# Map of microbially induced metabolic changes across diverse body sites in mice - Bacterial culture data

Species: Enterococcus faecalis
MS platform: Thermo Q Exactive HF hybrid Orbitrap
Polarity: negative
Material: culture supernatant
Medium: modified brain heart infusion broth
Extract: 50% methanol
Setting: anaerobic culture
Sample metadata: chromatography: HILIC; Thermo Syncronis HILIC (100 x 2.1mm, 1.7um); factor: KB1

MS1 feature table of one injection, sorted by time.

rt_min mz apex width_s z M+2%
8.04 229.079 5.9e4 3 - -
8.04 306.093 5.6e4 33 - -
8.04 281.113 5.3e4 3 - -
8.04 193.072 4.8e4 4 - -
8.04 357.213 4.7e4 3 1 -
8.04 630.297 4.5e4 2 - -
8.04 315.166 3.2e4 5 - -
8.04 158.043 3.2e4 5 - -
8.04 290.113 2.7e4 3 - -
8.04 342.140 2.5e4 3 - -
8.04 286.077 1.7e4 21 - -
8.04 225.048 1.7e4 5 - -
8.04 246.116 1.6e4 7 - -
8.04 72.009 1.3e4 5 - -
8.04 233.969 1.2e4 3 - -
8.04 522.291 1.1e4 6 1 -
8.04 273.051 1.1e4 2 - -
8.05 223.083 1.0e5 4 1 -
8.05 327.116 5.9e4 5 - -
8.05 718.373 4.3e4 4 1 -
8.05 271.090 3.8e4 3 - -
8.05 397.219 1.5e4 3 - -
8.07 278.113 2.5e4 4 - -
8.07 265.093 2.2e4 3 - -
8.07 113.007 2.0e4 11 - -
8.08 472.239 6.5e4 3 - -
8.08 548.245 3.1e4 3 - -
8.08 262.085 2.7e4 2 - -
8.08 292.129 2.4e4 3 - -
8.08 290.087 2.0e4 11 - -
8.08 484.275 1.9e4 9 1 -
8.08 617.274 1.4e4 6 1 -
8.08 208.082 1.2e4 5 - -
8.09 250.093 9.2e4 5 1 -
8.09 235.075 6.5e4 5 - -
8.09 439.218 3.4e4 5 1 -
8.09 360.176 2.1e4 3 - -
8.09 508.236 1.7e4 3 - -
8.09 526.286 1.4e4 3 - -
8.09 427.218 1.4e4 4 - -
8.09 672.333 1.4e4 11 1 -
8.10 369.212 6.7e4 4 1 -
8.10 316.150 6.6e4 5 1 -
8.10 301.150 3.5e4 4 - -
8.10 454.265 2.7e4 5 1 -
8.10 386.153 2.6e4 4 - -
8.10 417.234 1.4e4 5 - -
8.10 253.079 1.3e4 3 - -
8.12 264.109 1.1e5 3 1 -
8.12 387.113 5.1e4 14 1 -
8.12 241.079 2.8e4 3 - -
8.12 356.142 1.9e4 4 - -
8.12 349.160 1.9e4 11 - -
8.12 320.127 1.6e4 4 - -
8.12 473.223 1.6e4 4 - -
8.12 688.326 1.4e4 3 - -
8.12 310.113 1.2e4 4 - -
8.12 459.244 1.1e4 5 - -
8.13 605.289 4.2e4 2 - -
8.13 359.192 2.7e4 4 - -
8.14 330.165 1.1e5 4 1 -
8.14 237.087 8.9e4 4 1 -
8.14 360.187 6.4e4 2 - -
8.14 293.113 6.1e4 3 - -
8.14 435.198 4.9e4 2 - -
8.14 174.076 4.9e4 3 - -
8.14 406.192 4.8e4 3 - -
8.14 198.049 4.3e4 3 - -
8.14 277.085 3.9e4 2 - -
8.14 146.923 3.3e4 71 - -
8.14 403.164 2.6e4 3 - -
8.14 284.135 2.0e4 3 - -
8.14 308.124 1.9e4 4 - -
8.14 416.213 1.7e4 3 - -
8.14 704.357 1.5e4 3 - -
8.16 312.116 6.1e4 4 1 -
8.16 346.160 5.2e4 4 - -
8.16 505.195 4.3e4 2 - -
8.16 373.171 3.4e4 4 - -
8.16 326.132 3.1e4 5 - -
8.16 309.108 2.9e4 3 - -
8.16 242.125 2.0e4 4 - -
8.16 191.049 1.4e4 2 - -
8.16 306.111 1.2e4 4 - -
8.16 475.221 1.1e4 3 - -
8.17 187.108 5.3e4 4 1 -
8.17 267.097 4.0e4 5 1 -
8.17 342.127 1.2e4 6 - -
8.18 640.328 1.1e5 4 1 -
8.18 329.181 7.9e4 4 1 -
8.18 575.302 7.2e4 3 - -
8.18 348.122 3.0e4 5 - -
8.18 360.176 2.4e4 8 - -
8.18 364.147 1.8e4 9 - -
8.18 477.281 1.4e4 5 - -
8.19 316.150 7.8e4 3 1 -
8.19 172.022 4.1e4 3 - -
8.19 74.024 2.7e4 4 - -
8.19 575.336 2.4e4 3 - -
8.19 421.181 2.1e4 5 - -
8.19 341.107 1.9e4 4 - -
8.19 457.228 1.4e4 3 - -
8.19 248.904 1.3e4 23 - -
8.19 142.981 1.2e4 24 - -
8.21 315.166 1.1e5 4 1 -
8.21 114.019 6.3e4 4 - -
8.21 230.113 5.0e4 3 - -
8.21 374.155 3.9e4 4 1 -
8.21 187.071 3.0e4 3 - -
8.21 375.187 2.9e4 5 1 -
8.21 458.260 1.3e4 3 - -
8.21 95.025 1.3e4 4 - -
8.21 403.218 1.3e4 7 - -
8.21 267.020 1.1e4 4 - -
8.22 256.129 8.7e4 3 - -
8.22 355.197 5.6e4 4 1 -
8.22 145.061 3.9e4 3 - -
8.22 560.237 2.1e4 3 - -
8.22 273.108 1.9e4 3 - -
8.22 452.249 1.2e4 3 - -
8.22 372.137 1.1e4 4 - -
8.23 412.218 1.1e5 6 1 -
8.23 241.079 7.3e4 3 - -
8.23 271.090 5.1e4 4 - -
8.23 704.305 3.7e4 5 1 -
8.23 379.170 2.3e4 5 1 -
8.23 435.186 2.2e4 6 1 -
8.23 594.250 2.2e4 3 - -
8.23 494.221 1.9e4 4 - -
8.23 389.202 1.4e4 4 - -
8.23 182.056 1.3e4 3 - -
8.23 366.129 1.1e4 3 - -
8.24 302.134 4.3e4 4 1 -
8.24 308.124 3.7e4 3 - -
8.24 576.268 1.9e4 4 - -
8.24 687.417 1.4e4 4 - -
8.24 251.077 1.3e4 2 - -
8.24 277.121 1.2e4 5 - -
8.26 318.165 8.0e4 3 - -
8.26 502.773 1.8e4 3 2 -
8.26 372.187 1.7e4 4 - -
8.26 642.320 1.5e4 5 - -
8.26 740.321 1.4e4 4 - -
8.26 224.076 1.2e4 5 - -
8.26 498.255 1.1e4 5 - -
8.27 112.963 1.6e4 14 - -
8.28 132.867 9.3e4 4 - -
8.28 484.239 8.6e4 4 1 -
8.28 323.027 5.3e4 4 1 -
8.28 332.145 4.3e4 5 1 -
8.28 477.281 4.1e4 4 1 -
8.28 331.161 3.4e4 8 - -
8.28 171.077 2.8e4 3 - -
8.28 300.119 1.7e4 4 - -
8.28 167.996 1.3e4 4 - -
8.28 182.896 1.1e4 6 - -
8.29 663.297 1.1e5 4 1 -
8.29 230.113 8.0e4 4 - -
8.29 134.864 5.5e4 4 - -
8.29 134.865 4.3e4 4 - -
8.29 569.291 4.0e4 3 - -
8.29 380.228 3.8e4 6 1 -
8.29 511.265 3.5e4 3 - -
8.29 258.914 2.5e4 5 - -
8.29 136.862 2.5e4 4 - -
8.29 181.071 1.9e4 6 - -
8.29 510.216 1.3e4 4 - -
8.29 685.278 1.2e4 3 - -
8.31 559.271 8.7e4 4 - -
8.31 257.074 2.5e4 7 - -
8.31 296.064 1.9e4 15 - -
8.31 406.181 1.9e4 4 - -
8.31 573.265 1.9e4 6 1 -
8.31 470.223 1.8e4 4 - -
8.31 399.270 1.3e4 3 - -
8.32 344.038 1.1e5 4 1 -
8.32 346.160 7.7e4 3 1 -
8.32 301.150 5.7e4 4 - -
8.32 232.931 4.8e4 4 1 -
8.32 236.014 4.5e4 3 - -
8.32 514.249 3.5e4 3 - -
8.32 560.255 2.9e4 6 1 -
8.32 61.988 2.5e4 10 - -
8.32 500.234 2.5e4 3 - -
8.32 229.936 2.1e4 4 - -
8.32 318.129 1.7e4 5 - -
8.32 317.019 1.6e4 5 - -
8.32 431.150 1.4e4 3 - -
8.32 417.197 1.3e4 4 - -
8.32 129.019 1.2e4 4 - -
8.32 407.165 1.2e4 3 - -
8.32 296.100 1.1e4 5 - -
8.33 245.042 8.5e4 3 - -
8.33 290.134 8.3e4 3 - -
8.33 315.079 6.2e4 3 - -
8.33 245.970 6.1e4 2 - -
8.33 373.171 4.4e4 3 1 -
8.33 147.042 3.5e4 3 - -
8.33 300.155 3.4e4 4 1 -
8.33 165.018 3.2e4 3 - -
8.33 188.103 3.0e4 3 - -
8.33 371.192 2.4e4 4 - -
8.33 84.009 2.2e4 16 - -
8.33 405.197 1.9e4 4 - -
8.33 340.197 1.6e4 6 - -
8.33 230.006 1.5e4 3 - -
8.33 361.171 1.4e4 4 - -
8.33 259.129 1.4e4 4 - -
8.34 543.276 9.8e4 3 - -
8.34 475.202 8.4e4 3 - -
8.34 685.315 8.0e4 3 2 -
8.34 476.234 3.7e4 4 - -
8.34 502.213 3.0e4 2 - -
8.34 716.344 2.7e4 3 - -
8.34 341.181 2.6e4 15 - -
8.34 244.986 1.6e4 3 - -
8.34 501.229 1.6e4 4 - -
8.34 443.213 1.4e4 4 - -
8.34 458.223 1.2e4 4 - -
8.34 405.249 1.1e4 5 - -
8.34 365.155 1.1e4 3 - -
8.36 428.213 4.7e4 4 - -
8.36 604.245 4.5e4 3 - -
8.36 304.150 3.8e4 3 - -
8.36 477.164 3.6e4 2 - -
8.36 287.135 3.0e4 3 - -
8.36 213.048 2.7e4 4 - -
8.36 431.176 2.5e4 3 - -
8.36 229.082 2.0e4 4 - -
8.36 413.163 1.7e4 6 - -
8.36 541.260 1.2e4 3 - -
8.36 272.124 1.2e4 6 - -
8.36 513.265 1.1e4 5 - -
8.37 371.264 5.7e4 5 1 -
8.37 265.093 2.4e4 2 - -
8.37 423.234 1.5e4 4 - -
8.38 252.145 6.8e4 2 - -
8.38 306.093 3.9e4 7 1 -
8.38 628.307 2.8e4 5 1 -
8.38 613.263 2.7e4 3 - -
8.38 374.155 2.3e4 4 - -
8.38 573.250 2.2e4 3 - -
8.38 325.052 1.6e4 5 - -
8.39 126.880 8.8e4 4 - -
8.39 170.870 8.0e4 4 - -
8.39 102.948 7.9e4 10 - -
8.39 243.059 7.9e4 3 - -
8.39 180.899 5.7e4 3 - -
8.39 172.867 5.6e4 3 - -
8.39 128.877 5.0e4 3 - -
8.39 336.857 4.2e4 3 - -
8.39 390.868 4.2e4 4 - -
8.39 157.011 4.1e4 7 - -
8.39 136.909 4.0e4 3 - -
8.39 164.835 3.8e4 4 - -
8.39 385.255 3.6e4 3 1 -
8.39 503.159 3.5e4 3 - -
8.39 188.932 3.3e4 4 - -
8.39 362.874 2.8e4 5 1 -
8.39 144.943 2.1e4 12 - -
8.39 181.071 2.0e4 5 - -
8.39 463.265 1.9e4 3 - -
8.39 182.896 1.7e4 3 - -
8.39 189.931 1.6e4 44 - -
8.39 460.203 1.6e4 4 - -
8.39 187.006 1.4e4 6 - -
8.39 335.132 1.4e4 3 - -
8.39 191.928 1.2e4 3 - -
8.41 617.310 8.6e4 5 1 6
8.41 129.936 3.7e4 17 - -
8.41 566.748 3.1e4 3 2 -
8.41 290.134 2.3e4 3 - -
8.41 145.098 2.0e4 3 - -
8.41 188.103 1.9e4 3 - -
8.41 288.119 1.4e4 4 - -
8.41 100.914 1.3e4 6 - -
8.41 115.897 1.1e4 5 - -
8.42 586.282 5.4e4 3 1 -
8.42 660.308 4.1e4 4 1 -
8.42 346.054 2.9e4 5 - -
8.42 429.197 1.8e4 6 - -
8.42 318.129 1.7e4 6 - -
8.42 391.233 1.4e4 5 - -
8.43 100.926 4.5e4 14 - -
8.43 461.187 4.1e4 4 - -
8.43 559.268 3.1e4 3 - -
8.43 511.322 1.8e4 2 - -
8.43 389.221 1.4e4 4 - -
8.43 688.313 1.2e4 2 - -
8.43 496.179 1.2e4 2 - -
8.44 357.249 1.0e5 5 1 -
8.44 746.352 9.3e4 3 1 -
8.44 366.213 8.9e4 3 1 -
8.44 332.145 6.6e4 3 - -
8.44 403.181 6.0e4 4 1 -
8.44 550.213 4.1e4 5 1 -
8.44 276.119 3.2e4 6 - -
8.44 630.305 3.0e4 2 - -
8.44 676.303 2.4e4 3 - -
8.44 171.006 2.0e4 5 - -
8.44 175.957 2.0e4 17 - -
8.44 169.952 1.5e4 17 - -
8.44 115.944 1.2e4 20 - -
8.44 358.171 1.2e4 6 - -
8.46 203.066 7.2e4 5 1 -
8.46 210.087 3.6e4 3 - -
8.46 557.310 2.0e4 2 - -
8.47 549.165 9.1e4 3 1 -
8.47 246.108 5.6e4 3 - -
8.47 260.087 5.3e4 2 - -
8.47 464.122 5.1e4 3 - -
8.47 202.082 5.1e4 3 - -
8.47 432.184 4.1e4 3 - -
8.47 722.297 3.2e4 3 - -
8.47 306.075 3.0e4 2 - -
8.47 435.234 2.4e4 4 - -
8.47 488.197 2.2e4 4 - -
8.47 454.301 1.2e4 5 - -
8.47 306.129 1.1e4 3 - -
8.48 161.056 9.2e4 3 - -
8.48 487.213 7.6e4 3 - -
8.48 346.124 3.9e4 3 - -
8.48 373.171 2.7e4 3 - -
8.48 367.070 2.4e4 3 - -
8.48 433.192 2.3e4 3 - -
8.48 385.171 2.0e4 5 - -
8.48 304.113 1.6e4 5 - -
8.48 414.270 1.5e4 4 - -
8.48 320.171 1.4e4 3 - -
8.48 465.244 1.2e4 2 - -
8.49 414.197 7.2e4 3 - -
8.49 172.946 3.6e4 17 1 -
8.49 460.203 2.8e4 4 - -
8.49 526.249 1.3e4 3 - -
8.51 253.129 9.7e4 3 - -
8.51 286.187 9.4e4 3 - -
8.51 191.066 9.2e4 3 - -
8.51 373.207 8.9e4 3 1 -
8.51 219.061 8.3e4 2 - -
8.51 324.166 6.5e4 3 1 25
8.51 368.192 4.8e4 3 1 -
8.51 352.197 3.8e4 2 - -
8.51 262.103 2.7e4 4 - -
8.51 343.208 2.5e4 5 1 -
8.51 357.224 2.0e4 5 - -
8.51 587.266 1.8e4 3 - -
8.51 273.119 1.7e4 3 - -
8.51 438.107 1.7e4 5 - -
8.51 119.924 1.7e4 16 - -
8.51 355.233 1.2e4 5 - -
8.51 543.239 1.2e4 3 - -
8.52 311.036 6.5e4 5 1 9
8.52 259.103 4.4e4 2 - -
8.52 200.017 2.5e4 3 - -
8.52 341.145 1.6e4 3 - -
8.53 232.093 1.0e5 4 1 -
8.53 358.106 6.3e4 3 - -
8.53 329.218 6.3e4 4 1 -
8.53 343.233 4.5e4 4 - -
8.53 218.077 3.6e4 3 - -
8.53 396.187 3.3e4 4 - -
8.53 433.156 2.4e4 3 - -
8.53 188.067 1.8e4 2 - -
8.53 115.003 1.8e4 5 - -
8.53 598.282 1.7e4 5 - -
8.53 292.114 1.4e4 3 - -
8.53 294.157 1.4e4 3 - -
8.53 329.145 1.2e4 5 - -
8.53 285.101 1.1e4 3 - -
8.54 257.124 5.9e4 3 - -
8.54 559.234 3.8e4 3 - -
8.54 162.838 3.7e4 3 - -
8.54 126.880 2.5e4 2 - -
8.54 132.867 2.3e4 3 - -
8.54 453.208 1.9e4 2 - -
8.54 346.054 1.9e4 4 - -
8.54 387.234 1.6e4 4 - -
8.56 290.098 3.2e4 3 - -
8.56 78.959 2.4e4 4 - -
8.56 238.993 2.2e4 4 - -
8.56 543.687 1.9e4 6 - -
8.56 274.103 1.2e4 5 - -
8.56 352.099 1.2e4 3 - -
8.57 575.229 9.4e4 2 - -
8.57 515.263 9.0e4 2 1 6
8.57 359.228 6.3e4 5 1 -
8.57 371.155 4.9e4 3 - -
8.57 253.986 3.5e4 2 - -
8.57 222.049 3.4e4 2 - -
8.57 171.910 2.8e4 7 - -
8.57 415.229 2.7e4 5 - -
8.57 155.058 2.1e4 2 - -
8.57 93.045 2.0e4 4 - -
8.57 309.004 1.9e4 2 - -
8.57 191.986 1.7e4 2 - -
8.57 147.029 1.5e4 10 - -
8.57 381.187 1.5e4 4 - -
8.57 260.087 1.4e4 3 - -
8.57 236.022 1.3e4 3 - -
8.58 673.266 9.7e4 3 1 -
